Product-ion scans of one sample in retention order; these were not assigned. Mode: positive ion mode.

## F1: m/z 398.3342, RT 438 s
|m/z|I(rel)|
|---:|---:|
|352.3232|1.00|
|353.3281|0.26|
|184.1370|0.24|
|138.1329|0.14|
|166.1260|0.06|
|284.2601|0.06|
|128.0759|0.05|
|185.1384|0.05|
|212.1305|0.04|
|139.1333|0.04|
|230.1423|0.04|
|354.3322|0.03|

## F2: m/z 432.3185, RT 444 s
|m/z|I(rel)|
|---:|---:|
|386.3082|1.00|
|218.1224|0.52|
|387.3116|0.31|
|246.1146|0.18|
|172.1158|0.16|
|200.1136|0.11|
|219.1227|0.06|
|264.1261|0.06|

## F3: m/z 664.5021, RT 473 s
|m/z|I(rel)|
|---:|---:|
|523.4720|1.00|
|524.4750|0.27|
|521.4605|0.25|
|268.2705|0.16|
|299.2603|0.14|
|522.4589|0.12|
|225.2255|0.10|
|109.1068|0.07|
|525.4747|0.06|
|95.0924|0.05|
|207.2145|0.05|

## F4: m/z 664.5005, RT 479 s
|m/z|I(rel)|
|---:|---:|
|523.4704|1.00|
|524.4744|0.32|
|521.4545|0.23|
|299.2635|0.18|
|268.2677|0.14|
|522.4557|0.14|
|525.4877|0.06|
|109.1057|0.05|
|225.2263|0.05|
|123.1214|0.04|

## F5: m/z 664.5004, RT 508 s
|m/z|I(rel)|
|---:|---:|
|523.4730|1.00|
|524.4748|0.38|
|521.4579|0.32|
|268.2701|0.16|
|299.2593|0.11|
|522.4602|0.10|
|225.2254|0.06|
|525.4758|0.06|
|137.1375|0.05|
|95.0916|0.05|
|207.2113|0.04|
|269.2710|0.04|
|300.2670|0.03|

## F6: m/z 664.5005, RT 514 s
|m/z|I(rel)|
|---:|---:|
|523.4724|1.00|
|524.4763|0.34|
|521.4557|0.32|
|522.4597|0.14|
|299.2647|0.13|
|268.2671|0.09|
|525.4801|0.05|
|225.2274|0.04|
|109.1059|0.04|
|207.2141|0.04|
|95.0900|0.03|
|269.2691|0.03|

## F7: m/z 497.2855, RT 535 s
|m/z|I(rel)|
|---:|---:|
|497.2787|1.00|
|441.2159|0.44|
|442.2223|0.09|

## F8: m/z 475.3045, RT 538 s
|m/z|I(rel)|
|---:|---:|
|251.0511|1.00|
|307.1123|0.98|
|363.1736|0.77|
|308.1168|0.20|
|364.1784|0.18|
|252.0529|0.13|

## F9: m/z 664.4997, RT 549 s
|m/z|I(rel)|
|---:|---:|
|523.4720|1.00|
|524.4762|0.38|
|521.4565|0.34|
|268.2675|0.13|
|299.2639|0.13|
|522.4614|0.13|
|525.4722|0.07|
|225.2272|0.05|
|109.1068|0.04|
|207.2130|0.04|
|95.0889|0.04|
|123.1226|0.03|
|237.2247|0.03|
|269.2731|0.03|

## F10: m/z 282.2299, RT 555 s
|m/z|I(rel)|
|---:|---:|
|134.1015|1.00|
|210.1330|0.20|
|211.1385|0.18|
|135.1041|0.08|
|106.0700|0.06|
|212.1433|0.04|

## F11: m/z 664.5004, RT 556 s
|m/z|I(rel)|
|---:|---:|
|523.4715|1.00|
|524.4754|0.29|
|521.4572|0.28|
|268.2678|0.12|
|522.4594|0.12|
|299.2606|0.09|
|525.4780|0.05|
|123.1220|0.05|
|207.2176|0.03|
|254.2536|0.03|
|225.2284|0.03|

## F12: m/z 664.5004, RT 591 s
|m/z|I(rel)|
|---:|---:|
|523.4713|1.00|
|524.4760|0.40|
|521.4570|0.29|
|522.4597|0.11|
|268.2682|0.11|
|299.2606|0.09|
|525.4794|0.06|
|225.2276|0.05|
|109.1061|0.04|
|237.2258|0.03|
|207.2171|0.03|

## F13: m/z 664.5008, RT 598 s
|m/z|I(rel)|
|---:|---:|
|523.4726|1.00|
|524.4761|0.39|
|521.4561|0.28|
|299.2607|0.13|
|268.2659|0.12|
|522.4631|0.12|
|225.2249|0.06|
|525.4772|0.06|
|207.2164|0.04|
|137.1375|0.04|
|237.2267|0.03|
|109.1059|0.03|
|300.2684|0.03|

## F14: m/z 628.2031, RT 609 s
|m/z|I(rel)|
|---:|---:|
|355.0711|1.00|
|299.0653|0.53|
|223.0679|0.48|
|225.0475|0.45|
|285.0145|0.40|
|356.0721|0.37|
|359.0285|0.28|
|357.0704|0.19|
|267.0033|0.18|
|281.0550|0.16|
|300.0679|0.15|
|360.0313|0.12|
|286.0131|0.11|
|224.0683|0.10|

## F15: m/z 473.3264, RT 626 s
|m/z|I(rel)|
|---:|---:|
|361.1944|1.00|
|305.1334|0.46|
|362.1975|0.21|
|249.0714|0.20|
|417.2542|0.10|
|306.1341|0.07|

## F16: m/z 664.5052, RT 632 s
|m/z|I(rel)|
|---:|---:|
|523.4731|1.00|
|524.4748|0.40|
|521.4547|0.26|
|299.2619|0.15|
|268.2693|0.15|
|522.4577|0.11|
|525.4759|0.08|
|300.2687|0.04|
|109.1074|0.04|
|269.2685|0.04|
|211.2092|0.03|
|225.2254|0.03|
|254.2533|0.03|

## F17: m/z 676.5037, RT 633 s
|m/z|I(rel)|
|---:|---:|
|535.4719|1.00|
|536.4762|0.35|
|338.3447|0.23|
|537.4834|0.18|
|237.2248|0.14|
|533.4561|0.12|
|268.2675|0.10|
|321.3194|0.09|
|135.1225|0.07|
|339.3477|0.06|
|311.2633|0.06|
|534.4644|0.06|
|299.2627|0.06|
|280.2673|0.06|

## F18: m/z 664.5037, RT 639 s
|m/z|I(rel)|
|---:|---:|
|523.4703|1.00|
|524.4753|0.35|
|521.4543|0.28|
|268.2665|0.10|
|299.2590|0.10|
|522.4600|0.09|
|525.4703|0.07|
|225.2263|0.05|
|237.2234|0.04|
|95.0892|0.04|
|109.1069|0.03|

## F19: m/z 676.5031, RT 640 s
|m/z|I(rel)|
|---:|---:|
|535.4699|1.00|
|536.4745|0.35|
|537.4859|0.12|
|268.2654|0.10|
|237.2243|0.08|
|280.2677|0.07|
|533.4540|0.06|
|299.2615|0.06|
|311.2604|0.05|
|534.4593|0.04|
|121.1053|0.04|
|219.2140|0.04|
|109.1050|0.04|
|135.1213|0.03|

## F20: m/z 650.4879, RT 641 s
|m/z|I(rel)|
|---:|---:|
|509.4555|1.00|
|510.4580|0.35|
|211.2072|0.12|
|268.2659|0.11|
|254.2503|0.08|
|285.2488|0.07|
|511.4616|0.07|
|299.2608|0.06|
|507.4373|0.05|
|207.2137|0.05|
|137.1384|0.05|

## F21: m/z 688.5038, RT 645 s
|m/z|I(rel)|
|---:|---:|
|547.4694|1.00|
|549.4874|0.70|
|359.0289|0.59|
|355.0711|0.57|
|548.4753|0.40|
|223.0680|0.33|
|237.2263|0.32|
|285.0143|0.32|
|356.0723|0.30|
|550.4914|0.25|
|225.0504|0.22|
|280.2669|0.21|
|299.0645|0.20|
|357.0694|0.20|

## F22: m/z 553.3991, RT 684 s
|m/z|I(rel)|
|---:|---:|
|313.1839|1.00|
|314.1866|0.16|
|263.2024|0.07|
|315.1841|0.05|

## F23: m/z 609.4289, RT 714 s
|m/z|I(rel)|
|---:|---:|
|441.2238|1.00|
|369.2101|0.88|

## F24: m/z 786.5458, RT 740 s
|m/z|I(rel)|
|---:|---:|
|124.0930|1.00|
|551.3273|0.39|
|495.2687|0.35|
|607.3904|0.33|
|123.0992|0.18|
|439.2045|0.14|
|552.3335|0.14|
|125.0941|0.13|
|496.2668|0.13|
|608.3972|0.10|
|663.4507|0.10|
|440.2091|0.05|
|383.1449|0.04|
|122.0990|0.04|

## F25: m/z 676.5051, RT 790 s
|m/z|I(rel)|
|---:|---:|
|535.4728|1.00|
|536.4781|0.33|
|537.4861|0.12|
|268.2697|0.08|
|237.2278|0.08|
|280.2694|0.06|
|299.2641|0.06|
|219.2171|0.04|

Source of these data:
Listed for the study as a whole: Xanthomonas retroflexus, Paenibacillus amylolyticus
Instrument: microTOF LC
Study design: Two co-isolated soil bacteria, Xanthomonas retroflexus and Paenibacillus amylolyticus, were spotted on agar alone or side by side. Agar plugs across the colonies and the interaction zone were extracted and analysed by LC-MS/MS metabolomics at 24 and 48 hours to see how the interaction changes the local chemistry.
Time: 24 h
Medium: 50% tryptic soy agar
Extract: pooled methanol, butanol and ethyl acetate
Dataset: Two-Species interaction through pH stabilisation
